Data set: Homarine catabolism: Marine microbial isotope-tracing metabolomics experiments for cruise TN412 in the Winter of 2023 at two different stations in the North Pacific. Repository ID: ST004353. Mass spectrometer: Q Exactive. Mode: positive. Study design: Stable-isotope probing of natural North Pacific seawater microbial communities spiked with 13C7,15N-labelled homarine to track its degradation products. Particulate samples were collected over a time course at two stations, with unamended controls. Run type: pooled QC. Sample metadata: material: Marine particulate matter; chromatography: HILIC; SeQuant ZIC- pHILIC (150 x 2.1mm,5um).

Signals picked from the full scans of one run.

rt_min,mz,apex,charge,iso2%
0.14,67.042,1.7e5,-,-
0.14,466.842,1.6e5,-,-
0.15,717.330,3.1e5,2,-
0.15,519.838,3.0e5,-,-
0.15,561.828,3.0e5,-,-
0.15,369.135,3.0e5,-,-
0.15,826.739,2.9e5,-,-
0.15,633.348,2.7e5,-,-
0.15,655.331,2.1e5,-,-
0.15,771.784,2.1e5,-,-
0.15,292.877,1.9e5,-,-
0.15,739.313,1.7e5,2,-
0.15,697.321,1.7e5,-,-
0.15,188.942,1.6e5,-,-
0.15,452.172,1.4e5,-,-
0.15,382.905,1.3e5,-,-
0.15,123.968,1.3e5,-,-
0.15,709.784,1.2e5,-,-
0.15,404.887,1.1e5,-,-
0.17,644.340,3.2e5,-,-
0.17,770.313,2.4e5,-,-
0.17,477.845,2.4e5,-,-
0.17,698.766,2.1e5,-,-
0.17,873.804,2.1e5,-,-
0.17,438.193,1.7e5,-,-
0.17,677.311,1.4e5,-,-
0.17,115.095,1.1e5,-,-
0.17,488.869,1.1e5,-,-
0.17,129.335,1.0e5,-,-
0.18,802.783,2.5e5,-,-
0.18,583.811,2.5e5,-,-
0.18,667.794,2.2e5,-,-
0.18,487.868,1.9e5,-,-
0.18,320.905,1.7e5,-,-
0.20,843.303,2.3e5,2,-
0.20,398.886,2.1e5,-,-
0.21,342.887,2.5e5,-,-
0.21,465.886,2.2e5,-,-
0.21,160.133,1.4e5,-,-
0.21,865.284,1.2e5,-,-
0.21,509.850,1.1e5,-,-
0.21,119.069,1.1e5,-,-
0.23,425.859,1.7e5,-,-
0.23,770.814,1.6e5,-,-
0.24,611.868,1.6e5,-,-
0.24,779.832,1.3e5,-,-
0.24,298.923,1.2e5,-,-
0.24,487.843,1.2e5,-,-
0.24,88.096,9.9e4,-,-
0.24,136.022,8.6e4,-,-
0.24,226.905,8.0e4,-,-
0.26,169.980,2.0e5,-,-
0.26,466.887,1.3e5,-,-
0.26,678.779,9.3e4,-,-
0.28,253.924,2.8e5,-,-
0.28,382.879,1.6e5,-,-
0.28,286.117,1.2e5,-,-
0.28,297.913,1.1e5,-,-
0.28,144.982,8.5e4,-,-
0.29,258.054,7.8e4,-,-
0.31,407.114,1.8e5,-,-
0.31,382.130,1.7e5,-,-
0.31,319.904,1.7e5,-,-
0.31,550.869,1.2e5,-,-
0.31,123.971,7.2e4,-,-
0.31,227.938,6.2e4,-,-
0.32,359.888,1.5e5,-,-
0.32,185.165,1.2e5,-,-
0.32,644.840,1.1e5,-,-
0.32,823.293,8.7e4,-,-
0.34,113.118,8.6e4,-,-
0.34,68.050,8.1e4,-,-
0.34,60.045,6.5e4,-,-
0.39,403.886,1.5e5,-,-
0.39,91.030,1.2e5,-,-
0.39,293.909,8.9e4,-,-
0.39,625.802,8.8e4,-,-
0.39,228.069,7.0e4,-,-
0.40,81.045,1.1e5,-,-
0.42,105.043,2.0e5,-,-
0.42,104.009,1.2e5,-,-
0.42,130.159,7.8e4,-,-
0.43,294.906,9.2e4,-,-
0.43,93.041,8.3e4,-,-
0.43,128.574,7.8e4,-,-
0.45,382.905,7.8e4,-,-
0.46,115.121,9.6e4,-,-
0.46,178.123,8.4e4,-,-
0.46,644.339,6.7e4,-,-
0.46,128.107,6.6e4,-,-
0.48,169.950,1.8e5,-,-
0.48,115.095,8.3e4,-,-
0.48,362.023,7.5e4,-,-
0.49,428.276,1.7e5,-,-
0.49,354.099,1.6e5,-,-
0.49,363.088,1.3e5,-,-
0.49,332.869,9.4e4,-,-
0.49,465.851,6.6e4,-,-
0.49,215.088,6.0e4,-,-
0.51,147.960,5.9e4,-,-
0.53,381.905,1.1e5,-,-
0.53,340.268,8.6e4,-,-
0.53,550.869,8.6e4,-,-
0.53,895.785,8.1e4,-,-
0.54,252.917,6.4e4,-,-
0.54,398.841,6.2e4,-,-
0.54,358.907,6.0e4,-,-
0.54,99.100,5.7e4,-,-
0.56,823.795,9.7e4,-,-
0.56,248.170,7.3e4,-,-
0.56,358.905,5.6e4,-,-
0.57,285.200,8.8e4,-,-
0.57,73.533,6.5e4,-,-
0.59,101.071,1.8e5,-,-
0.59,110.072,1.1e5,-,-
0.59,293.909,8.0e4,-,-
0.59,637.794,7.8e4,-,-
0.60,95.025,1.2e5,-,-
0.60,404.887,9.7e4,-,-
0.60,128.845,6.0e4,-,-
0.60,102.975,5.3e4,-,-
0.60,84.964,5.1e4,-,-
0.62,286.117,9.9e4,-,-
0.62,68.050,6.3e4,-,-
0.64,82.538,2.4e5,-,-
0.64,854.295,9.3e4,-,-
0.65,257.153,1.0e5,-,-
0.65,605.792,6.2e4,-,-
0.65,644.340,6.1e4,-,-
0.65,297.913,5.9e4,-,-
0.68,67.055,6.9e4,-,-
0.70,520.356,8.9e4,-,-
0.70,228.934,8.1e4,-,-
0.70,435.182,7.2e4,-,-
0.73,519.838,5.6e4,-,-
0.74,88.113,8.5e4,-,-
0.74,178.123,7.1e4,-,-
0.74,105.045,4.4e4,-,-
0.74,634.850,4.1e4,-,-
0.76,252.025,6.8e4,-,-
0.76,718.802,6.7e4,-,-
0.76,83.537,5.8e4,-,-
0.76,384.403,4.4e4,-,-
0.78,60.045,7.8e4,-,-
0.78,252.917,5.9e4,-,-
0.78,484.899,5.7e4,-,-
0.78,97.085,5.2e4,-,-
0.79,94.546,1.5e5,-,-
0.79,382.083,6.7e4,-,-
0.81,230.248,4.8e4,-,-
0.81,108.081,4.7e4,-,-
0.81,779.831,4.4e4,-,-
0.82,129.334,6.3e4,-,-
0.84,826.738,7.3e4,-,-
0.84,436.343,5.6e4,-,-
0.85,119.090,6.5e4,-,-
0.85,124.044,6.1e4,-,-
0.85,215.088,5.7e4,-,-
0.87,94.547,9.6e4,-,-
0.87,539.847,7.7e4,-,-
0.87,110.097,7.0e4,-,-
0.87,363.088,5.8e4,-,-
0.89,125.082,5.8e4,-,-
0.90,66.035,3.8e4,-,-
0.92,248.170,7.2e4,-,-
0.92,122.097,6.2e4,-,-
0.92,166.065,4.8e4,-,-
0.92,676.779,4.7e4,-,-
0.93,136.022,8.3e4,-,-
0.93,297.041,6.9e4,-,-
0.93,180.160,5.5e4,-,-
0.93,106.087,4.8e4,-,-
0.95,362.093,1.4e5,-,-
0.95,213.931,6.3e4,-,-
0.96,147.959,5.2e4,-,-
0.98,286.213,7.4e4,-,-
0.98,212.074,7.0e4,-,-
0.98,77.039,5.0e4,-,-
0.99,95.044,1.6e5,-,-
0.99,342.107,8.5e4,-,-
0.99,112.175,6.3e4,-,-
0.99,226.905,5.1e4,-,-
1.01,128.878,7.8e4,-,-
1.01,112.051,6.3e4,-,-
1.01,95.050,5.7e4,-,-
1.01,159.121,3.5e4,-,-
1.03,103.051,4.5e4,-,-
1.03,101.108,3.4e4,-,-
1.04,593.832,5.6e4,-,-
1.04,252.917,4.5e4,-,-
1.06,144.928,6.5e4,-,-
1.06,506.881,5.7e4,-,-
1.06,353.936,5.7e4,-,-
1.06,105.045,4.7e4,-,-
1.07,80.948,4.7e4,-,-
1.07,354.896,4.6e4,-,-
1.09,844.774,7.3e4,-,-
1.09,127.073,5.7e4,-,-
1.09,571.850,5.3e4,-,-
1.09,60.065,4.7e4,-,-
1.09,215.077,4.3e4,-,-
1.10,210.058,5.1e4,-,-
1.10,143.154,4.6e4,-,-
1.12,84.064,3.3e4,-,-
1.13,334.944,1.3e5,-,-
1.13,362.023,9.7e4,-,-
1.13,166.098,4.4e4,-,-
1.15,581.838,6.1e4,-,-
1.15,528.888,3.4e4,-,-
1.16,384.403,5.9e4,-,-
1.16,95.049,5.4e4,-,-
1.16,153.139,3.9e4,-,-
1.16,91.051,3.2e4,-,-
1.18,665.820,7.8e4,-,-
1.18,111.056,5.5e4,-,-
1.18,108.081,4.8e4,-,-
1.18,298.923,4.1e4,-,-
1.18,235.081,3.9e4,-,-
1.18,185.115,3.7e4,-,-
1.18,310.045,3.3e4,-,-
1.18,77.039,3.3e4,-,-
1.19,256.059,8.0e4,-,-
1.19,141.139,5.3e4,-,-
1.19,188.027,4.0e4,-,-
1.21,339.265,3.0e5,-,-
1.22,188.942,1.1e5,-,-
1.22,596.328,8.6e4,-,-
1.22,270.038,5.4e4,-,-
1.22,97.085,5.3e4,-,-
1.22,782.774,4.6e4,-,-
1.22,227.254,4.0e4,-,-
1.22,340.042,3.1e4,-,-
1.24,95.049,4.5e4,-,-
1.24,121.973,3.8e4,-,-
1.25,573.252,1.3e5,1,-
1.25,804.757,3.8e4,-,-
1.27,429.279,4.5e4,-,-
1.27,83.536,3.1e4,-,-
1.29,293.191,1.5e5,-,-
1.29,335.978,6.1e4,-,-
1.29,319.904,5.3e4,-,-
1.29,103.087,4.6e4,-,-
1.30,460.270,2.5e5,1,-
1.30,485.359,9.6e4,-,-
1.30,110.097,8.8e4,-,-
1.30,415.211,8.0e4,-,-
1.30,436.342,6.0e4,-,-
1.30,286.213,5.3e4,-,-
1.30,294.906,4.1e4,-,-
1.30,300.199,3.6e4,-,-
1.30,66.035,3.4e4,-,-
1.32,442.338,6.8e4,-,-
1.32,402.016,5.1e4,-,-
1.32,111.805,5.0e4,-,-
1.32,129.335,4.8e4,-,-
1.32,112.421,4.5e4,-,-
1.32,95.050,4.3e4,-,-
1.32,708.513,4.2e4,-,-
1.32,522.294,4.1e4,-,-
1.32,420.223,3.8e4,-,-
1.32,310.061,3.1e4,-,-
1.33,202.922,4.5e4,-,-
1.33,127.073,4.2e4,-,-
1.33,393.195,3.8e4,-,-
1.33,84.064,3.7e4,-,-
1.33,112.050,3.0e4,-,-
1.35,89.080,5.0e4,-,-
1.35,123.982,3.1e4,-,-
1.36,129.031,3.8e4,-,-
1.36,73.533,3.6e4,-,-
1.38,112.175,3.2e4,-,-
1.39,91.042,4.3e4,-,-
1.39,116.127,3.9e4,-,-
1.39,347.220,3.3e4,-,-
1.41,387.180,3.2e5,1,-
1.41,384.296,1.4e5,-,-
1.41,445.234,6.7e4,-,-
1.41,383.218,5.8e4,-,-
1.41,862.812,4.3e4,-,-
1.41,464.252,3.9e4,-,-
1.41,83.038,3.6e4,-,-
1.42,514.286,2.7e5,1,-
1.42,370.296,2.3e5,1,-
1.42,325.238,2.1e5,1,-
1.42,392.192,1.3e5,-,-
1.42,289.179,1.0e5,-,-
1.42,307.227,9.2e4,-,-
1.42,354.285,9.0e4,-,-
1.42,586.307,7.8e4,-,-
1.42,362.269,6.8e4,-,-
1.42,316.285,6.8e4,-,-
1.42,409.162,6.1e4,-,-
1.42,364.197,5.9e4,-,-
1.42,340.285,5.6e4,-,-
1.42,77.039,5.1e4,-,-
1.42,295.227,4.7e4,-,-
1.42,633.850,4.4e4,-,-
1.42,293.909,4.4e4,-,-
1.42,341.211,3.6e4,-,-
1.44,404.207,2.9e5,1,18
1.44,372.275,1.6e5,-,-
1.44,336.254,1.5e5,-,-
1.44,309.227,1.3e5,-,-
1.44,344.243,1.1e5,-,-
1.44,376.248,1.1e5,-,-
1.44,301.216,7.9e4,-,-
1.44,364.285,7.5e4,-,-
1.44,297.206,6.3e4,-,-
1.44,295.190,5.5e4,-,-
1.44,389.251,5.4e4,-,-
1.44,324.238,4.8e4,-,-
1.44,416.228,4.8e4,-,-
1.44,367.269,4.7e4,-,-
1.44,115.095,4.0e4,-,-
1.44,404.280,3.9e4,-,-
1.44,335.159,3.8e4,-,-
1.44,227.250,3.3e4,-,-
1.45,380.280,3.2e5,1,-
1.45,325.126,2.0e5,1,-
1.45,269.211,1.7e5,-,-
1.45,267.196,1.4e5,-,-
1.45,291.194,1.1e5,-,-
1.45,130.159,1.0e5,-,-
1.45,342.264,9.5e4,-,-
1.45,382.259,4.8e4,-,-
1.45,380.243,4.5e4,-,-
1.45,279.196,4.4e4,-,-
1.45,277.216,4.4e4,-,-
1.45,353.252,4.1e4,-,-
1.45,236.113,4.1e4,-,-
1.45,149.096,3.8e4,-,-
1.47,378.264,2.9e5,1,-
1.47,315.196,2.3e5,1,-
1.47,348.202,2.1e5,-,-
1.47,312.254,1.6e5,1,-
1.47,265.180,1.4e5,-,-
1.47,321.243,1.3e5,-,-
1.47,331.209,1.0e5,-,-
1.47,392.243,7.6e4,-,-
1.47,326.254,6.9e4,-,-
1.47,335.221,6.1e4,-,-
1.47,277.180,5.7e4,-,-
1.47,853.794,5.7e4,-,-
1.47,340.248,5.2e4,-,-
1.47,319.227,4.6e4,-,-
1.47,226.905,4.2e4,-,-
1.47,166.065,3.9e4,-,-
1.48,333.206,1.9e5,-,-
1.48,251.201,1.8e5,-,-
1.48,310.238,1.6e5,-,-
1.48,384.311,1.6e5,1,-
1.48,249.185,1.4e5,-,-
1.48,273.185,1.3e5,-,-
1.48,406.295,9.9e4,-,-
1.48,355.188,8.7e4,-,-
1.48,338.269,7.9e4,-,-
1.48,324.202,3.6e4,-,-
1.48,292.227,3.5e4,-,-
1.50,97.077,2.5e5,-,-
1.50,110.072,2.0e5,-,-
1.50,308.222,1.6e5,-,-
1.50,275.201,1.5e5,1,-
1.50,357.204,1.3e5,-,-
1.50,122.071,1.1e5,-,-
1.50,313.177,7.7e4,-,-
1.50,166.098,7.5e4,-,-
1.50,324.217,6.9e4,-,-
1.50,420.274,4.3e4,-,-
1.50,223.097,4.1e4,-,-
1.50,101.108,3.7e4,-,-
1.50,66.035,3.4e4,-,-
1.51,394.259,1.9e5,1,-
1.51,352.248,1.8e5,-,-
1.51,331.190,1.4e5,1,-
1.51,354.264,1.2e5,-,-
1.51,296.243,8.0e4,-,-
1.51,379.186,7.8e4,-,-
1.51,382.295,6.4e4,-,-
1.51,249.149,6.3e4,-,-
1.51,329.173,6.3e4,-,-
1.51,369.135,5.6e4,-,-
1.51,384.238,5.5e4,-,-
1.51,397.278,4.3e4,-,-
1.51,191.128,4.2e4,-,-
1.51,314.233,4.1e4,-,-
1.51,313.997,4.1e4,-,-
1.51,102.034,4.1e4,-,-
1.51,359.220,3.7e4,-,-
1.53,259.148,2.4e5,-,-
1.53,317.211,1.6e5,1,-
1.53,245.154,8.0e4,-,-
1.53,358.295,5.9e4,-,-
1.53,285.146,5.5e4,-,-
1.53,356.243,5.2e4,-,-
1.53,353.124,4.5e4,-,-
1.53,302.269,4.4e4,-,-
1.53,484.899,4.0e4,-,-
1.53,436.270,3.7e4,-,-
1.54,299.201,1.3e5,-,-
1.54,287.163,6.0e4,-,-
